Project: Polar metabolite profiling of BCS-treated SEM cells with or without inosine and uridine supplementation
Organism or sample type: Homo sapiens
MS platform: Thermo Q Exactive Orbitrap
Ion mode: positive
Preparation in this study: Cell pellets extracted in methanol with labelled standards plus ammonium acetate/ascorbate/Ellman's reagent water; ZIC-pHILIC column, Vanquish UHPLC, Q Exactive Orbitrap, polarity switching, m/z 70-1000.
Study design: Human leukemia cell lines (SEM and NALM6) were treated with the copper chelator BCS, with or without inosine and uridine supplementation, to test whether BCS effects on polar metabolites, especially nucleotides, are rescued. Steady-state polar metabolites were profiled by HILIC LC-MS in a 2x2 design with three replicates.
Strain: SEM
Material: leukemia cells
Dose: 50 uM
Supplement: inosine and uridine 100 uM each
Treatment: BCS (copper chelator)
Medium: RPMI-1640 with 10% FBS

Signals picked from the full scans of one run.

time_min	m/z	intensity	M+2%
9.36	444.134	1.4e5	-
9.36	386.092	1.4e5	-
9.36	245.194	1.3e5	-
9.36	746.567	1.3e5	-
9.36	189.051	1.2e5	-
9.36	202.071	1.2e5	-
9.36	408.112	1.1e5	-
9.36	126.018	1.0e5	-
9.36	462.054	9.3e4	-
9.38	208.045	6.3e5	-
9.38	215.016	4.8e5	-
9.38	451.049	4.0e5	-
9.38	446.094	3.5e5	-
9.38	314.107	3.4e5	-
9.38	249.000	2.9e5	-
9.38	113.023	2.5e5	-
9.38	442.118	2.5e5	-
9.38	164.055	2.1e5	-
9.38	329.047	1.9e5	-
9.38	379.086	1.5e5	-
9.38	193.159	1.4e5	-
9.38	132.102	1.4e5	-
9.38	225.039	1.3e5	-
9.38	127.039	1.3e5	-
9.38	391.047	1.1e5	-
9.38	111.008	1.1e5	-
9.38	548.504	9.8e4	-
9.40	156.029	8.5e5	-
9.40	307.065	7.9e5	-
9.40	428.083	6.6e5	-
9.40	291.082	6.5e5	-
9.40	175.023	3.3e5	-
9.40	184.092	2.5e5	-
9.40	427.087	1.9e5	-
9.40	144.029	1.7e5	-
9.40	235.056	1.7e5	-
9.40	473.031	1.4e5	-
9.40	432.042	1.2e5	-
9.40	142.026	1.2e5	-
9.40	407.081	1.2e5	-
9.40	514.120	1.1e5	-
9.40	142.123	9.1e4	-
9.42	232.081	8.0e5	-
9.42	266.087	3.5e5	-
9.42	215.066	2.8e5	-
9.42	292.113	1.5e5	-
9.42	307.076	1.0e5	-
9.42	209.044	9.4e4	-
9.44	472.129	3.4e5	-
9.44	124.039	1.6e5	-
9.44	416.001	1.3e5	-
9.44	168.029	1.2e5	-
9.44	284.097	1.2e5	-
9.44	401.070	1.2e5	-
9.44	442.037	1.1e5	-
9.44	185.092	1.1e5	-
9.46	433.039	3.8e5	-
9.46	234.060	3.1e5	-
9.46	270.058	2.3e5	-
9.46	380.118	1.3e5	-
9.46	396.113	9.5e4	-
9.46	251.041	9.3e4	-
9.46	245.026	8.5e4	-
9.46	138.018	8.4e4	-
9.46	232.093	8.2e4	-
9.47	204.050	5.4e5	-
9.47	261.060	4.0e5	-
9.47	262.103	3.1e5	-
9.47	212.164	2.1e5	-
9.47	273.071	1.6e5	-
9.47	507.079	1.5e5	-
9.47	207.061	1.3e5	-
9.47	140.034	1.1e5	-
9.47	389.070	1.1e5	-
9.47	734.567	1.1e5	-
9.47	186.062	1.0e5	-
9.49	184.141	5.1e5	-
9.49	444.078	2.1e5	-
9.49	524.105	1.6e5	-
9.49	218.066	1.5e5	-
9.49	288.071	1.5e5	-
9.49	187.021	1.4e5	-
9.49	488.124	1.3e5	-
9.49	203.055	1.2e5	-
9.49	607.100	1.1e5	-
9.49	166.086	9.7e4	-
9.51	236.076	3.5e5	-
9.51	335.096	2.4e5	-
9.51	270.102	2.0e5	-
9.51	449.034	1.7e5	-
9.51	158.045	1.0e5	-
9.51	420.319	9.9e4	-
9.51	812.613	9.9e4	-
9.51	455.102	9.5e4	-
9.53	221.077	6.2e5	-
9.53	353.107	2.0e5	-
9.53	422.337	9.7e4	-
9.53	426.068	9.2e4	-
9.55	283.078	1.1e5	-
9.55	164.128	1.0e5	-
9.55	232.140	8.6e4	-
9.55	388.086	7.3e4	-
9.55	112.050	7.2e4	-
9.57	203.066	2.5e5	-
9.57	324.058	2.4e5	-
9.57	470.113	1.4e5	-
9.57	814.629	7.7e4	-
9.57	237.196	7.0e4	-
9.59	239.066	7.9e5	-
9.59	257.076	7.8e5	-
9.59	276.071	7.1e5	-
9.59	340.087	6.7e5	-
9.59	304.065	3.9e5	-
9.59	339.103	3.8e5	-
9.59	364.098	2.5e5	-
9.59	367.072	2.2e5	-
9.59	379.026	1.6e5	-
9.59	240.050	9.2e4	-
9.59	295.211	9.0e4	-
9.61	390.063	2.1e5	-
9.61	209.003	1.6e5	-
9.61	373.074	1.3e5	-
9.61	429.063	8.5e4	-
9.61	350.326	8.3e4	-
9.61	570.457	7.5e4	-
9.63	478.083	1.4e5	-
9.63	231.069	1.4e5	-
9.63	445.382	1.1e5	-
9.63	128.143	1.1e5	-
9.63	244.045	9.2e4	-
9.65	391.086	1.7e5	-
9.65	407.080	8.3e4	-
9.67	335.073	7.2e5	-
9.67	248.087	2.9e5	-
9.67	243.026	2.7e5	-
9.67	357.055	1.8e5	-
9.67	290.145	1.5e5	-
9.67	145.049	9.5e4	-
9.67	358.367	7.5e4	-
9.67	189.051	6.8e4	-
9.69	184.005	2.8e5	-
9.69	338.076	2.3e5	-
9.69	303.068	2.3e5	-
9.69	283.018	2.2e5	-
9.69	281.139	1.3e5	-
9.69	256.175	9.8e4	-
9.71	184.049	2.8e5	-
9.71	433.094	2.3e5	-
9.71	263.049	1.1e5	-
9.73	264.071	3.3e5	-
9.73	209.154	1.3e5	-
9.73	371.315	7.1e4	-
9.73	117.102	6.9e4	-
9.75	340.027	1.5e5	-
9.75	449.090	1.3e5	-
9.75	245.076	8.5e4	-
9.75	194.066	7.9e4	-
9.75	95.060	6.8e4	-
9.77	426.124	1.6e5	-
9.77	247.042	1.1e5	-
9.77	438.095	8.8e4	-
9.77	400.305	8.0e4	-
9.78	319.063	7.0e5	-
9.78	447.073	2.4e5	-
9.78	246.060	2.3e5	-
9.78	442.099	2.2e5	-
9.78	460.110	1.4e5	-
9.78	142.123	8.0e4	-
9.78	171.040	7.7e4	-
9.78	335.037	7.4e4	-
9.78	811.602	7.2e4	-
9.78	758.566	6.6e4	-
9.80	444.379	4.1e5	-
9.80	312.092	3.1e5	-
9.80	410.373	1.4e5	-
9.82	214.032	4.1e5	-
9.82	304.161	9.7e4	-
9.82	421.075	9.4e4	-
9.82	283.175	8.0e4	-
9.82	746.566	7.1e4	-
9.82	315.174	5.7e4	-
9.84	347.071	5.4e5	-
9.84	369.053	4.8e5	-
9.84	329.061	3.5e5	-
9.84	184.008	2.9e5	-
9.84	234.077	2.6e5	-
9.84	478.062	1.6e5	-
9.84	598.000	1.6e5	-
9.84	361.037	9.6e4	-
9.84	244.066	7.5e4	-
9.84	160.097	6.4e4	-
9.84	416.120	6.1e4	-
9.84	100.039	5.9e4	-
9.86	317.047	8.0e5	-
9.86	244.079	4.0e5	-
9.86	230.027	2.9e5	-
9.86	223.075	2.3e5	-
9.86	431.079	1.8e5	-
9.86	346.087	8.5e4	-
9.86	708.487	8.4e4	-
